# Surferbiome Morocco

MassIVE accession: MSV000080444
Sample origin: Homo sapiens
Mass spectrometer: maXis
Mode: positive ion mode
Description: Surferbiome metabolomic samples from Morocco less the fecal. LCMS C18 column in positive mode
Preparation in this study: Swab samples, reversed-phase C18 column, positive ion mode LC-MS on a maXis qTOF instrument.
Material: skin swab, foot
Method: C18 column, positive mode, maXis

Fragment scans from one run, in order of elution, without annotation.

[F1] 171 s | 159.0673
91.055 25
99.040 5
99.079 27
105.073 26
106.997 28
114.098 25
116.976 27
125.057 32
140.114 20
141.094 99
142.098 24
143.106 28
146.968 39
159.069 100

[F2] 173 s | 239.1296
93.017 38
101.128 47
105.035 69
105.072 44
109.103 37
123.049 39
125.037 50
131.092 43
133.063 44
133.103 44
159.111 42
162.075 55
163.077 74
164.078 50
167.094 38
181.048 42
195.054 51
198.112 39
199.061 41
215.021 44
215.176 42
220.104 100

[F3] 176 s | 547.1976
81.075 7
97.071 7
151.039 7
177.067 9
181.053 10
181.121 7
189.099 7
233.081 7
269.134 7
285.152 7
301.108 8
305.192 8
308.151 7
324.125 7
337.106 100
338.112 30
343.108 7
376.140 7
385.168 7
463.682 7
519.092 8
535.800 8

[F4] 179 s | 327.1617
99.044 56
105.074 32
122.110 34
127.044 37
133.068 56
133.090 49
137.037 31
137.063 100
159.073 31
163.079 50
182.057 32
187.081 32
212.154 29
237.096 44
264.122 34
275.115 31
275.168 52
311.139 30
311.221 34
325.088 30
325.207 55
327.158 77

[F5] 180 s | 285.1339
101.064 12
125.062 12
125.096 6
126.107 7
139.076 8
147.088 7
161.060 7
166.135 6
199.064 6
200.148 7
207.103 6
209.117 6
215.158 6
229.045 6
251.125 10
252.128 8
262.107 7
268.140 8
269.101 6
269.141 12
269.177 6
285.134 100

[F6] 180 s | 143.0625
79.113 15
84.963 58
97.106 75
107.095 100
125.026 81
125.097 89
126.104 69
128.939 69
143.061 82

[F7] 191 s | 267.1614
95.050 32
99.047 88
101.032 32
105.067 30
113.948 29
114.094 31
147.120 31
155.072 37
167.117 32
175.112 32
180.082 39
187.117 35
195.034 39
204.136 32
207.149 31
209.117 49
213.127 37
222.186 38
223.133 30
231.146 36
245.070 32
249.154 100

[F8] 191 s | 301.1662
109.068 24
111.080 23
111.989 24
115.075 41
125.097 26
127.077 22
135.119 25
139.041 23
145.101 28
158.092 24
167.076 23
171.064 29
213.125 23
227.138 29
239.138 30
249.149 23
267.162 26
267.220 30
268.164 32
278.050 23
284.132 27
301.162 100

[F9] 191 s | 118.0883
74.951 12
91.057 22
118.090 100

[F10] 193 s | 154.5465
98.976 12
105.036 100
106.037 38
109.053 22
109.106 32
111.040 19
111.082 23
113.062 14
114.966 15
119.006 18
119.092 17
123.047 22
127.077 19
137.100 21
143.038 23
144.033 10
145.017 31
145.034 23
146.017 8
152.040 21

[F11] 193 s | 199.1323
95.049 17
99.083 22
113.094 24
119.086 15
123.078 17
139.081 11
140.054 17
141.090 23
154.066 16
154.123 21
155.073 23
155.105 15
168.062 13
171.163 13
181.100 17
182.053 17
182.123 22
183.099 21
183.151 32
184.165 20
188.070 20
199.133 100

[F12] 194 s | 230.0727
105.036 69
106.040 18
145.019 6
146.025 5
148.970 4
149.062 42
150.066 66
151.070 8
152.069 5
160.992 19
163.029 5
179.005 13
180.007 4
197.016 9
197.047 4
207.055 10
211.089 6
212.103 23
213.102 5
215.025 10
225.066 6
230.073 100
